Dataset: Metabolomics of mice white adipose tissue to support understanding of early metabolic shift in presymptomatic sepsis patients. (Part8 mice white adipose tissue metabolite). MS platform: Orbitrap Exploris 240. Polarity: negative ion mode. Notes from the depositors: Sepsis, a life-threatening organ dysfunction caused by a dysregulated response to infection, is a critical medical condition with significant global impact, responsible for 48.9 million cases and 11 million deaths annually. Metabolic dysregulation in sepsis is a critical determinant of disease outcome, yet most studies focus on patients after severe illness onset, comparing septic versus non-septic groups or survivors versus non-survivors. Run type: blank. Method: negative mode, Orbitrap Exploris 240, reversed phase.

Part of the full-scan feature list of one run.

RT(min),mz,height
8.45,114.949,3.4e4
8.45,522.776,3.2e4
8.45,167.924,2.8e4
8.45,130.939,2.6e4
8.45,305.871,2.5e4
8.46,656.715,6.8e4
8.46,191.932,5.5e4
8.46,485.306,4.8e4
8.46,340.203,3.2e4
8.46,410.812,3.2e4
8.46,203.074,2.9e4
8.46,602.765,2.7e4
8.46,233.890,2.6e4
8.47,223.901,1.1e5
8.47,299.234,9.7e4
8.47,462.888,7.8e4
8.47,209.923,7.0e4
8.47,619.767,4.9e4
8.47,496.790,4.1e4
8.47,451.808,2.8e4
8.47,468.817,2.5e4
8.47,488.779,2.4e4
8.48,328.827,1.1e5
8.48,484.790,8.7e4
8.48,271.929,8.2e4
8.48,276.874,5.2e4
8.48,158.893,3.6e4
8.48,790.694,2.9e4
8.49,514.893,4.4e4
8.49,474.192,3.0e4
8.49,495.791,2.7e4
8.50,123.878,9.4e4
8.50,387.286,6.4e4
8.50,724.702,4.7e4
8.50,756.740,4.0e4
8.50,158.939,3.6e4
8.50,306.908,3.1e4
8.50,321.872,2.9e4
8.50,236.920,2.6e4
8.51,134.895,7.8e4
8.51,216.864,7.6e4
8.51,121.905,6.4e4
8.51,191.860,5.8e4
8.51,228.897,3.9e4
8.51,142.929,3.6e4
8.51,256.867,3.6e4
8.51,236.880,3.2e4
8.51,292.883,2.8e4
8.51,519.778,2.6e4
8.51,285.853,2.5e4
8.52,517.968,1.1e5
8.52,161.894,7.2e4
8.52,479.066,5.9e4
8.52,476.831,5.9e4
8.52,205.883,5.0e4
8.52,355.849,3.4e4
8.52,136.906,2.7e4
8.52,162.933,2.6e4
8.53,548.798,5.4e4
8.53,199.887,5.0e4
8.53,87.925,4.5e4
8.53,250.884,4.4e4
8.53,136.984,4.4e4
8.53,165.844,4.0e4
8.53,266.896,3.9e4
8.53,573.789,3.7e4
8.53,117.000,3.3e4
8.53,149.004,2.8e4
8.54,230.843,1.0e5
8.54,102.934,7.4e4
8.54,738.767,4.5e4
8.54,544.819,4.4e4
8.54,343.893,3.5e4
8.56,190.888,9.3e4
8.56,245.887,7.1e4
8.56,525.808,7.1e4
8.56,212.882,5.4e4
8.56,184.890,5.0e4
8.56,524.775,4.7e4
8.56,237.873,4.5e4
8.56,402.867,4.3e4
8.56,270.971,3.7e4
8.56,214.880,3.4e4
8.56,299.825,3.1e4
8.56,556.720,3.1e4
8.56,128.871,3.1e4
8.56,488.808,2.8e4
8.56,256.920,2.7e4
8.56,208.977,2.4e4
8.57,178.911,8.2e4
8.57,382.131,5.8e4
8.57,147.947,4.8e4
8.57,164.895,4.5e4
8.57,305.861,4.3e4
8.57,126.874,3.5e4
8.57,357.922,3.1e4
8.57,336.846,3.1e4
8.57,75.009,2.9e4
8.57,102.957,2.7e4
8.57,386.859,2.6e4
8.57,124.891,2.5e4
8.57,210.916,2.4e4
8.58,524.849,1.0e5
8.58,466.816,7.9e4
8.58,433.128,6.0e4
8.58,318.798,4.7e4
8.58,325.907,4.4e4
8.58,579.058,4.3e4
8.58,173.876,3.3e4
8.58,264.889,3.2e4
8.58,320.833,2.5e4
8.59,114.918,1.0e5
8.59,233.861,9.2e4
8.59,523.775,5.0e4
8.59,324.881,4.8e4
8.59,511.071,4.3e4
8.59,647.046,3.8e4
8.59,407.879,3.5e4
8.59,262.858,3.2e4
8.59,403.850,3.2e4
8.59,464.164,2.9e4
8.59,145.925,2.6e4
8.59,209.929,2.6e4
8.59,236.920,2.3e4
8.60,209.834,1.0e5
8.60,269.877,5.2e4
8.60,458.001,5.1e4
8.60,443.083,4.9e4
8.60,141.913,4.6e4
8.60,171.947,4.3e4
8.60,83.931,4.1e4
8.60,793.691,3.6e4
8.60,181.907,3.0e4
8.60,89.941,2.7e4
8.60,538.801,2.4e4
8.60,538.826,2.4e4
8.61,102.934,7.5e4
8.61,119.033,3.4e4
8.61,146.942,2.5e4
8.62,233.155,7.6e4
8.62,189.858,6.4e4
8.62,188.888,6.1e4
8.62,576.863,4.1e4
8.62,414.851,3.4e4
8.62,233.890,3.3e4
8.62,274.960,3.2e4
8.62,451.808,2.7e4
8.63,446.906,6.1e4
8.63,271.192,4.5e4
8.63,289.895,4.3e4
8.63,519.778,3.4e4
8.63,131.944,3.0e4
8.63,766.695,2.7e4
8.63,306.859,2.4e4
8.64,443.831,1.1e5
8.64,187.889,5.6e4
8.64,222.901,4.9e4
8.64,517.779,4.3e4
8.64,518.831,3.0e4
8.65,172.909,7.9e4
8.65,193.857,5.3e4
8.65,212.921,4.4e4
8.65,484.834,4.3e4
8.65,263.866,3.5e4
8.65,271.874,3.4e4
8.65,606.788,2.7e4
8.65,309.857,2.6e4
8.65,328.891,2.4e4
8.67,371.901,8.9e4
8.67,453.786,6.2e4
8.67,353.849,5.4e4
8.67,149.004,3.3e4
8.67,535.807,2.4e4
8.68,219.951,9.4e4
8.68,213.873,9.1e4
8.68,228.908,9.1e4
8.68,183.856,7.2e4
8.68,281.902,6.9e4
8.68,498.784,5.5e4
8.68,283.856,5.2e4
8.68,227.901,4.4e4
8.68,556.817,3.7e4
8.68,624.707,3.5e4
8.68,285.853,3.4e4
8.68,550.799,2.7e4
8.69,448.132,9.0e4
8.69,754.739,5.8e4
8.69,295.882,5.1e4
8.69,184.856,4.4e4
8.69,209.919,4.1e4
8.69,147.942,4.0e4
8.69,204.897,3.5e4
8.69,494.816,2.7e4
8.69,666.841,2.5e4
8.70,195.874,1.0e5
8.70,458.161,8.0e4
8.70,216.883,6.5e4
8.70,471.837,6.2e4
8.70,156.895,6.1e4
8.70,171.886,4.8e4
8.70,343.893,3.7e4
8.70,654.805,3.6e4
8.70,178.904,2.8e4
8.70,365.885,2.8e4
8.70,744.783,2.6e4
8.70,520.910,2.6e4
8.71,247.902,7.7e4
8.71,125.899,7.6e4
8.71,670.780,7.5e4
8.71,436.132,4.0e4
8.71,330.899,3.9e4
8.71,690.749,3.3e4
8.71,582.881,3.0e4
8.71,227.887,2.6e4
8.71,214.880,2.5e4
8.71,167.924,2.5e4
8.72,207.976,6.0e4
8.72,339.807,5.0e4
8.72,624.754,4.2e4
8.72,458.862,3.9e4
8.72,390.873,3.8e4
8.72,678.797,3.6e4
8.72,591.762,3.5e4
8.72,288.936,3.3e4
8.72,515.823,3.1e4
8.72,466.796,2.5e4
8.72,179.903,2.5e4
8.72,305.910,2.4e4
8.73,488.829,8.0e4
8.73,160.893,7.0e4
8.73,403.849,4.2e4
8.73,221.843,4.1e4
8.73,616.768,3.4e4
8.73,522.776,3.1e4
8.73,236.879,3.1e4
8.73,357.922,2.4e4
8.74,223.901,1.1e5
8.74,505.801,4.6e4
8.74,165.894,2.7e4
8.75,219.951,7.4e4
8.75,526.851,5.5e4
8.77,412.192,9.6e4
8.77,511.793,6.0e4
8.77,174.926,5.8e4
8.77,158.939,4.0e4
8.78,334.880,1.1e5
8.79,300.920,1.1e5
8.79,755.181,7.0e4
8.80,715.201,1.1e5
8.80,936.519,1.1e5
8.80,572.147,9.0e4
8.80,102.933,7.7e4
8.80,574.225,6.7e4
8.80,944.517,6.6e4
8.80,803.091,6.5e4
8.80,737.148,5.0e4
8.80,102.826,4.8e4
8.81,229.937,1.0e5
8.81,945.524,1.0e5
8.81,833.539,1.0e5
8.81,102.828,9.3e4
8.81,203.074,9.2e4
8.81,615.194,9.2e4
8.81,509.236,9.1e4
8.81,726.150,7.6e4
8.81,544.204,6.4e4
8.81,131.944,5.2e4
8.82,561.232,1.2e5
8.82,677.461,1.1e5
8.82,555.240,1.1e5
8.82,559.201,9.2e4
8.82,217.952,9.0e4
8.82,248.922,8.8e4
8.82,687.193,8.5e4
8.82,293.179,8.0e4
8.82,647.132,7.8e4
8.82,669.162,7.7e4
8.82,611.155,7.0e4
8.82,562.179,6.4e4
8.82,152.978,5.4e4
8.82,84.991,4.8e4
8.83,694.214,1.1e5
8.83,439.300,1.1e5
8.83,692.205,1.1e5
8.83,185.947,1.1e5
8.83,677.239,9.9e4
8.83,353.200,9.1e4
8.83,313.164,8.6e4
8.83,569.306,8.1e4
8.83,118.993,6.5e4
8.83,616.271,6.1e4
8.83,727.150,5.9e4
8.83,633.227,5.5e4
8.83,186.934,4.2e4
8.84,695.212,9.3e4
8.84,683.255,7.4e4
8.84,130.940,3.3e4
8.85,446.161,1.1e5
8.85,101.981,6.9e4
8.85,178.904,3.5e4
8.86,445.149,1.1e5
8.86,394.152,1.1e5
8.86,377.162,9.9e4
8.87,133.906,1.1e5
8.87,209.919,3.7e4
8.89,476.831,4.7e4
8.89,458.862,3.4e4
8.89,406.862,2.9e4
8.89,342.854,2.4e4
8.90,216.870,3.3e4
8.90,189.889,2.9e4
8.90,778.710,2.6e4
8.91,410.812,3.6e4
8.91,223.951,3.1e4
8.91,227.901,3.1e4
8.92,478.777,4.1e4
8.92,616.769,3.9e4
8.92,212.921,3.8e4
8.92,314.848,3.2e4
8.92,535.807,3.0e4
8.92,343.894,2.6e4
8.93,513.960,1.0e5
8.93,83.931,4.7e4
8.93,127.942,4.4e4
8.93,269.877,4.3e4
8.93,175.962,3.9e4
8.93,756.741,3.7e4
8.93,357.922,2.5e4
8.94,525.987,1.1e5
8.94,503.066,9.4e4
8.94,518.041,8.9e4
8.94,462.878,6.8e4
8.94,519.996,6.6e4
8.94,199.887,5.8e4
8.94,576.027,4.6e4
8.94,260.917,4.5e4
8.94,318.798,3.8e4
8.94,654.805,3.7e4
8.94,468.817,3.6e4
8.94,519.778,3.5e4
8.94,488.779,3.3e4
8.94,678.796,3.2e4
8.94,119.033,3.1e4
8.94,143.932,2.8e4
8.95,347.841,3.3e4
8.95,146.884,3.0e4
8.95,251.938,2.7e4
8.95,355.849,2.7e4
8.96,515.131,6.0e4
8.96,126.874,4.4e4
8.96,544.819,3.6e4
8.96,524.775,3.3e4
8.96,274.961,3.0e4
8.96,285.853,2.7e4
8.96,148.939,2.5e4
8.97,396.146,1.1e5
8.97,447.144,1.1e5
8.97,457.099,1.1e5
8.97,593.074,8.2e4
8.97,219.951,7.9e4
8.97,204.018,4.5e4
8.97,283.856,4.4e4
8.97,305.860,4.1e4
8.97,384.874,3.9e4
8.97,338.874,3.5e4
8.97,671.017,2.9e4
8.97,136.906,2.8e4
8.97,602.765,2.3e4
8.98,525.087,9.4e4
8.98,496.790,4.0e4
8.98,403.850,3.7e4
8.98,498.103,3.6e4
8.98,263.866,3.5e4
8.98,149.004,3.2e4
8.98,603.029,2.6e4
8.98,319.890,2.4e4
8.99,205.883,4.6e4
8.99,295.882,4.1e4
8.99,182.902,3.5e4
8.99,165.844,3.4e4
8.99,75.009,3.2e4
8.99,130.875,3.0e4
8.99,673.742,3.0e4
8.99,147.935,2.6e4
9.01,102.934,8.0e4
9.01,661.062,6.3e4
9.01,270.971,4.3e4
9.01,264.889,4.2e4
9.01,604.793,4.0e4
9.01,266.896,3.5e4
9.01,414.851,2.9e4
9.01,157.863,2.6e4
9.02,219.950,8.4e4
9.02,308.864,4.4e4
9.02,294.880,4.0e4
9.02,738.767,3.8e4
9.02,233.890,3.5e4
9.02,365.884,3.1e4
9.02,644.850,2.8e4
9.02,402.851,2.5e4
